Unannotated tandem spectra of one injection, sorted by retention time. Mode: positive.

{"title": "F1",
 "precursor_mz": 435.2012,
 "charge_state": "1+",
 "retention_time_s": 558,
 "msms": [[93.0700, 726], [119.0853, 803], [121.1015, 723], [133.1011, 762], [157.1017, 809], [161.0961, 749], [241.1240, 884], [255.1393, 843], [265.1229, 811], [269.1541, 886], [283.1334, 1151], [297.1490, 1416], [311.1286, 828], [315.1594, 995], [325.1437, 1283], [343.1547, 1575], [357.1700, 1268], [371.1494, 806], [375.1804, 889], [385.1593, 824], [403.1745, 1562], [435.2055, 9999]]}

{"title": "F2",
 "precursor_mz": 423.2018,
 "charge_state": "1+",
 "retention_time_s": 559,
 "msms": [[95.0856, 4642], [107.0857, 5213], [173.0964, 4537], [211.1128, 4909], [225.1274, 6151], [229.1221, 5677], [243.1388, 6587], [253.1234, 6563], [257.1181, 5203], [267.1389, 4957], [271.1330, 9373], [285.1487, 8137], [299.1284, 7440], [303.1599, 5431], [313.1438, 9999], [331.1569, 9497], [341.1393, 5047], [345.1700, 7819], [359.1489, 5890], [363.1808, 4708], [373.1651, 5398], [391.1772, 7317]]}

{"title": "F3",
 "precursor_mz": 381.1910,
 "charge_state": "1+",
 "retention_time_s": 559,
 "msms": [[119.0857, 2531], [159.1171, 3059], [173.0968, 2890], [187.1118, 3183], [201.0908, 2480], [201.1276, 2754], [211.1123, 2822], [215.1074, 3059], [229.1227, 5112], [243.1016, 2805], [243.1387, 5039], [257.1176, 4101], [261.1494, 3405], [271.1334, 5288], [275.1285, 2795], [289.1437, 5136], [303.1596, 3864], [317.1392, 3615], [321.1707, 2800], [331.1541, 3091], [349.1656, 5014], [381.1960, 9999]]}

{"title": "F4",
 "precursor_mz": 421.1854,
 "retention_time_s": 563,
 "msms": [[119.0856, 796], [171.1169, 874], [223.1141, 975], [227.1068, 861], [251.1072, 793], [255.1383, 1149], [269.1182, 1256], [283.1322, 1218], [283.1685, 883], [297.1477, 834], [301.1426, 918], [311.1270, 1074], [311.1637, 951], [315.1587, 928], [329.1369, 1305], [329.1740, 1300], [343.1529, 1085], [343.1904, 863], [361.1640, 855], [371.1860, 904], [389.1557, 1316], [421.1821, 9999]]}

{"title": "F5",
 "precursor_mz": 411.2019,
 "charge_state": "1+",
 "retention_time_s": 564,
 "msms": [[171.1173, 2937], [173.0964, 2524], [185.0963, 2663], [187.1116, 2636], [199.1120, 3840], [213.1282, 3584], [217.1228, 2495], [227.1071, 3576], [231.1379, 2851], [241.1226, 4904], [245.1170, 3054], [259.1338, 4741], [269.1177, 2668], [273.1490, 4260], [287.1284, 4052], [301.1439, 6933], [319.1548, 3857], [329.1384, 2751], [333.1703, 2993], [347.1499, 3022], [379.1773, 3432], [411.1967, 9999]]}

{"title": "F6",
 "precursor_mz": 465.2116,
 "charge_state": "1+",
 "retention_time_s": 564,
 "msms": [[119.0853, 708], [123.0808, 620], [133.1011, 739], [135.0807, 600], [145.1014, 633], [173.0966, 630], [177.0914, 646], [215.1072, 609], [239.1075, 715], [267.1389, 721], [295.1333, 904], [309.1487, 646], [313.1432, 1050], [323.1281, 700], [327.1598, 849], [341.1387, 727], [355.1541, 1054], [355.1911, 652], [373.1642, 1136], [405.1902, 608], [433.1866, 1061], [465.2167, 9999]]}

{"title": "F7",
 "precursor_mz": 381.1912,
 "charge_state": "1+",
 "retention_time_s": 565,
 "msms": [[145.1013, 3942], [173.0964, 4670], [187.1120, 6464], [201.1278, 5180], [211.1124, 4958], [215.1076, 5937], [225.1278, 4338], [229.1227, 9086], [243.1385, 7240], [247.1328, 6288], [257.1172, 7856], [261.1493, 5590], [271.1331, 8266], [275.1284, 6498], [285.1489, 4262], [289.1442, 9755], [303.1596, 7446], [317.1383, 6269], [321.1716, 5400], [331.1546, 7343], [349.1649, 8197], [381.1968, 9999]]}

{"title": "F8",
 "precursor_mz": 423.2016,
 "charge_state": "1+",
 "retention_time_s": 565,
 "msms": [[93.0699, 1830], [119.0856, 1715], [171.1173, 1958], [183.1171, 1791], [211.1125, 2148], [225.1279, 3093], [229.1227, 2062], [243.1380, 2176], [253.1226, 3200], [257.1167, 1886], [257.1544, 1904], [271.1334, 3654], [281.1176, 1839], [285.1490, 3344], [299.1284, 2668], [303.1597, 2040], [313.1439, 3686], [331.1544, 3718], [345.1703, 2883], [359.1493, 2463], [391.1752, 3308], [423.2057, 9999]]}

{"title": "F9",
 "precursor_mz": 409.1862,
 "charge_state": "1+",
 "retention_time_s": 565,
 "msms": [[173.0961, 1560], [211.1125, 1660], [215.1066, 2159], [229.1229, 2624], [239.1073, 1907], [243.1382, 2326], [257.1175, 3130], [257.1541, 1603], [271.1344, 2444], [271.1660, 1870], [285.1127, 2007], [285.1490, 1628], [289.1443, 2364], [299.1284, 2457], [299.1648, 2361], [303.1596, 1661], [317.1387, 2920], [317.1754, 2149], [331.1558, 1742], [377.1551, 1859], [377.2034, 1628], [409.1835, 9999]]}

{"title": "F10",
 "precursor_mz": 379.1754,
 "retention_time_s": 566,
 "msms": [[157.1014, 1522], [171.1169, 1755], [185.1322, 1490], [199.1118, 2334], [213.1281, 1515], [227.1073, 2392], [241.1229, 2441], [245.1180, 1669], [259.1337, 2247], [269.1180, 1739], [269.1540, 2459], [273.1489, 2035], [287.1283, 2746], [287.1643, 1922], [301.1438, 2015], [301.1799, 2151], [305.1394, 1550], [319.1550, 2163], [329.1755, 2214], [347.1490, 2212], [347.1863, 2298], [379.1731, 9999]]}

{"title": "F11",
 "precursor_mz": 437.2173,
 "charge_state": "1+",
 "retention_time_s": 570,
 "msms": [[93.0700, 2778], [119.0859, 2956], [121.1014, 3107], [225.1285, 2921], [243.1380, 2634], [253.1231, 2859], [257.1549, 2756], [267.1382, 3846], [271.1332, 2928], [285.1130, 3220], [285.1487, 3835], [295.1330, 3363], [299.1284, 2691], [299.1645, 4465], [313.1440, 4164], [327.1599, 4685], [345.1702, 4122], [359.1853, 3068], [373.1658, 3229], [387.1802, 2763], [405.1956, 3825], [437.2213, 9999]]}

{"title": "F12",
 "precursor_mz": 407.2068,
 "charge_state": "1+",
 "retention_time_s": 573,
 "msms": [[107.0857, 5442], [119.0858, 4731], [121.1014, 4972], [171.1169, 5528], [227.1078, 6168], [227.1427, 5359], [241.1228, 5725], [255.1016, 4703], [255.1387, 9528], [259.1332, 4903], [269.1538, 8432], [283.1335, 6854], [287.1287, 4908], [287.1646, 6871], [297.1494, 9589], [301.1444, 5138], [315.1235, 5038], [315.1604, 9999], [329.1755, 7369], [347.1860, 6533], [357.1697, 6904], [375.1823, 8366]]}

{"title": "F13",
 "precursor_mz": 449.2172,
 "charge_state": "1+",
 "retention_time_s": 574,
 "msms": [[93.0700, 5256], [107.0857, 6299], [109.0650, 5030], [119.0859, 4573], [121.1014, 4576], [223.1137, 4440], [255.1393, 5411], [269.1538, 5256], [279.1385, 5098], [283.1330, 5098], [297.1487, 7778], [311.1290, 4517], [311.1649, 8588], [325.1440, 6092], [329.1748, 5402], [339.1595, 9999], [343.1905, 4412], [357.1709, 8700], [371.1863, 6330], [385.1636, 4900], [399.1767, 5804], [417.1947, 8192]]}

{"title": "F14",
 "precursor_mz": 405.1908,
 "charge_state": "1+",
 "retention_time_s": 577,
 "msms": [[95.0858, 983], [107.0856, 931], [133.1013, 1047], [213.1273, 909], [225.1283, 1123], [239.1436, 981], [253.1227, 1285], [267.1378, 1318], [285.1485, 1316], [295.1328, 1186], [295.1683, 911], [299.1638, 972], [313.1431, 1859], [313.1794, 962], [327.1588, 1439], [327.1960, 886], [341.1386, 916], [345.1693, 1528], [355.1585, 959], [355.1889, 1027], [373.1635, 1911], [405.1879, 9999]]}

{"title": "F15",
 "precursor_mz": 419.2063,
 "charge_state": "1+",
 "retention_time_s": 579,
 "msms": [[81.0700, 1330], [93.0700, 1260], [105.0697, 1194], [107.0857, 1455], [119.0858, 1262], [121.1012, 1337], [131.0857, 1398], [133.1013, 1402], [145.1013, 1215], [157.1012, 1201], [197.1324, 1148], [267.1379, 1545], [281.1540, 1770], [285.1487, 1161], [299.1645, 1361], [309.1488, 1369], [313.1438, 1159], [327.1599, 1971], [341.1753, 1515], [359.1858, 1359], [387.1802, 1767], [419.2105, 9999]]}

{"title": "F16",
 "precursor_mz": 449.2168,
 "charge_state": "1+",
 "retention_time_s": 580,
 "msms": [[105.0698, 5431], [107.0856, 5465], [119.0858, 6023], [121.1016, 5619], [145.1012, 6974], [223.1481, 5050], [255.1386, 5478], [265.1243, 5726], [269.1541, 6080], [279.1382, 5963], [283.1365, 5314], [283.1668, 5675], [297.1487, 8373], [311.1645, 9999], [325.1442, 5933], [329.1752, 5475], [339.1595, 7161], [357.1702, 7195], [371.1848, 5491], [385.1578, 5020], [389.1988, 5234], [417.1901, 8607]]}

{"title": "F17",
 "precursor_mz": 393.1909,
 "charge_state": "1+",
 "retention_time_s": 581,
 "msms": [[157.1015, 1402], [171.1169, 1806], [199.1119, 1581], [213.1281, 2202], [227.1077, 1671], [227.1436, 1535], [241.1227, 2573], [255.1382, 2387], [269.1181, 1811], [269.1530, 1626], [273.1490, 2154], [283.1332, 2060], [283.1691, 1565], [301.1438, 2737], [301.1801, 1761], [315.1594, 1833], [315.1964, 1420], [319.1543, 1720], [333.1700, 1932], [361.1630, 2026], [361.2054, 1695], [393.1885, 9999]]}

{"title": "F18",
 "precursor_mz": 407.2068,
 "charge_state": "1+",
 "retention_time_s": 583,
 "msms": [[107.0857, 2048], [157.1015, 2330], [171.1170, 2013], [185.0964, 2303], [199.1113, 1885], [227.1074, 2130], [227.1437, 1836], [241.1231, 2356], [255.1384, 3073], [269.1225, 2186], [269.1534, 3686], [273.1491, 1811], [283.1334, 2278], [287.1645, 2206], [297.1487, 3418], [315.1595, 3740], [329.1751, 3100], [343.1547, 2252], [347.1858, 2527], [357.1697, 2031], [375.1808, 3618], [407.2028, 9999]]}

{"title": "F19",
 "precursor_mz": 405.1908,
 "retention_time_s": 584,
 "msms": [[95.0855, 882], [107.0856, 1135], [119.0859, 880], [133.1013, 1005], [145.1015, 860], [191.1052, 998], [225.1276, 1138], [239.1444, 861], [253.1230, 1398], [267.1374, 1240], [271.1315, 857], [285.1470, 1186], [295.1313, 1060], [313.1417, 1723], [313.1784, 875], [327.1579, 966], [327.1945, 1036], [345.1681, 1307], [355.1892, 890], [373.1616, 1154], [373.2055, 970], [405.1863, 9999]]}

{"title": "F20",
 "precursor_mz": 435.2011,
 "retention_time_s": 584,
 "msms": [[81.0701, 825], [91.0543, 1129], [93.0701, 919], [95.0856, 841], [107.0857, 935], [119.0854, 1033], [121.1014, 821], [133.1013, 876], [145.1013, 1005], [157.1015, 750], [159.1170, 721], [255.1393, 774], [269.1537, 803], [283.1317, 785], [297.1479, 780], [311.1268, 818], [315.1580, 877], [325.1423, 871], [325.1788, 726], [343.1539, 829], [403.1669, 821], [435.1974, 9999]]}

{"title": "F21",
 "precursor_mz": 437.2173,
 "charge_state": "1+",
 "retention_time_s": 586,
 "msms": [[93.0700, 2164], [95.0856, 1545], [105.0700, 1650], [107.0856, 2051], [119.0858, 1983], [121.1013, 2253], [133.1013, 2008], [145.1014, 1848], [171.1164, 1473], [211.1130, 1525], [239.1436, 1571], [267.1382, 2395], [273.1480, 1532], [285.1491, 1625], [295.1336, 1504], [299.1647, 1933], [313.1444, 2057], [327.1597, 2539], [345.1699, 2178], [401.0599, 1874], [405.1906, 2069], [437.2116, 9999]]}

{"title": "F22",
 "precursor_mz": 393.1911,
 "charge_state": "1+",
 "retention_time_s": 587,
 "msms": [[171.1171, 1431], [199.1118, 1561], [213.1279, 1911], [227.1088, 1340], [227.1436, 1399], [241.1228, 1998], [255.1387, 1992], [269.1178, 1482], [273.1493, 2036], [283.1337, 1695], [283.1701, 1969], [287.1654, 1366], [301.1443, 2754], [301.1807, 1849], [315.1595, 1903], [315.1964, 1971], [329.1760, 1383], [333.1704, 1935], [343.1921, 1650], [361.1648, 1977], [361.2029, 1949], [393.1888, 9999]]}

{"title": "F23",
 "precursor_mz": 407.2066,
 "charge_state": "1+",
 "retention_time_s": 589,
 "msms": [[95.0858, 1786], [119.0859, 1645], [199.1126, 1549], [213.1278, 1612], [227.1074, 1717], [227.1434, 1752], [237.1290, 1628], [241.1233, 2203], [255.1383, 3144], [269.1544, 2710], [273.1491, 1777], [283.1334, 2103], [287.1645, 2418], [297.1490, 2805], [301.1440, 1671], [315.1595, 3349], [329.1750, 2082], [343.1544, 1876], [347.1858, 2292], [357.1696, 1913], [375.1808, 2739], [407.2039, 9999]]}

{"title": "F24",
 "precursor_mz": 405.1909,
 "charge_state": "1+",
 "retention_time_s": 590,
 "msms": [[93.0700, 856], [95.0855, 911], [107.0858, 1008], [119.0857, 929], [121.1014, 1012], [133.1011, 904], [157.1013, 873], [159.1171, 841], [197.1331, 840], [225.1276, 1189], [253.1227, 1340], [267.1372, 864], [285.1471, 1070], [295.1321, 950], [313.1419, 1704], [313.1788, 1124], [327.1945, 951], [345.1681, 940], [355.1896, 985], [373.1593, 1056], [373.2055, 1328], [405.1856, 9999]]}

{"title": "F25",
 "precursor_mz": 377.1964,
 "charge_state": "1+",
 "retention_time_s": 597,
 "msms": [[81.0701, 5668], [95.0857, 6073], [107.0858, 3636], [109.1013, 4107], [119.0856, 3889], [133.1013, 3748], [145.1015, 3622], [147.1169, 3681], [157.1013, 3825], [197.1328, 3902], [225.1280, 4374], [239.1433, 5183], [243.1384, 3724], [257.1541, 5045], [267.1383, 4488], [271.1702, 4099], [285.1488, 7373], [299.1647, 5977], [317.1750, 6190], [327.1598, 3982], [345.1697, 6222], [377.1926, 9999]]}

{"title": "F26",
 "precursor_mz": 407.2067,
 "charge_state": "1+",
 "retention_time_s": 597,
 "msms": [[81.0701, 1410], [91.0542, 1351], [93.0700, 1511], [95.0855, 1439], [107.0855, 1683], [121.1013, 2095], [157.1015, 1356], [159.1169, 1358], [171.1172, 1438], [213.1284, 1260], [241.1228, 1423], [255.1383, 2290], [269.1540, 1866], [283.1335, 1403], [297.1490, 1799], [315.1596, 2604], [329.1748, 1256], [343.1541, 1503], [347.1861, 1559], [371.2586, 1765], [375.1799, 1589], [407.2041, 9999]]}

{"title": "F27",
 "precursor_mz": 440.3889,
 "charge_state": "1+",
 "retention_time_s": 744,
 "msms": [[79.0546, 839], [81.0702, 3657], [84.0810, 3366], [91.0543, 1130], [93.0701, 3332], [95.0857, 2976], [105.0700, 2309], [107.0857, 3081], [109.1013, 1664], [110.0966, 8861], [119.0858, 2154], [121.1014, 2514], [123.1169, 900], [133.1015, 1523], [135.1171, 1276], [147.1174, 1316], [149.1327, 1604], [152.1437, 1595], [159.1171, 944], [161.1327, 1908], [178.1591, 1234], [440.3945, 9999]]}

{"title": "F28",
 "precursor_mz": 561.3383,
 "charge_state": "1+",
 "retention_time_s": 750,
 "msms": [[200.1659, 465], [327.2537, 4563], [349.2355, 1009], [493.3506, 9999]]}

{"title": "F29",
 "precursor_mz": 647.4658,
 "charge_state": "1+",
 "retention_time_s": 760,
 "msms": [[80.0235, 2249], [83.0105, 1514], [147.0782, 2905], [148.0864, 2398], [191.1044, 9999], [193.0838, 3047], [201.1254, 1211], [207.1003, 1134], [215.1412, 2730], [259.1671, 9162], [261.1469, 2483], [275.1624, 2899], [327.2293, 4288], [343.2264, 1260], [351.2662, 1870], [395.2923, 4897], [411.2862, 5230], [463.3557, 2365], [479.3511, 7422], [499.0929, 1055], [559.4433, 1033], [587.4462, 2094]]}

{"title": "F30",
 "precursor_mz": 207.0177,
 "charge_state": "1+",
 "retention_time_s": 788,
 "msms": [[115.9642, 9999], [116.9721, 804], [133.9748, 4514], [156.9908, 1009], [165.9913, 822], [184.0017, 1562]]}

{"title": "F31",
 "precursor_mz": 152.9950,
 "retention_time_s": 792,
 "msms": [[79.9967, 818], [88.0044, 1584], [88.0233, 469], [88.9525, 1555], [89.0021, 9999], [97.0095, 862], [98.0074, 5297], [98.0176, 1265], [100.0145, 3620], [101.0113, 1517], [109.0198, 619], [111.0204, 446], [111.9685, 6503], [112.0181, 3811], [115.9642, 699], [117.9596, 2695], [118.9675, 487], [129.9791, 3064], [130.0167, 812], [135.9702, 1559], [140.9756, 1098], [152.9951, 453]]}

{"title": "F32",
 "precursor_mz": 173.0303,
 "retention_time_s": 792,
 "msms": [[90.9034, 719], [99.0034, 1117], [122.0194, 6293], [131.9299, 473], [132.0037, 1567], [149.9406, 2036], [150.0144, 9999], [173.0304, 543]]}

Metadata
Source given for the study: environmental samples
Instrument: Q Exactive
Preparation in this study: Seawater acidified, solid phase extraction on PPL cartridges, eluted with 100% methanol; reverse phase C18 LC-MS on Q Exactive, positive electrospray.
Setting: Station M
Extract: solid phase extraction (PPL), methanol
Material: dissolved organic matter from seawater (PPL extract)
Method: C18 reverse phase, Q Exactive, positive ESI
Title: Lab ETNP 2017 and 2018
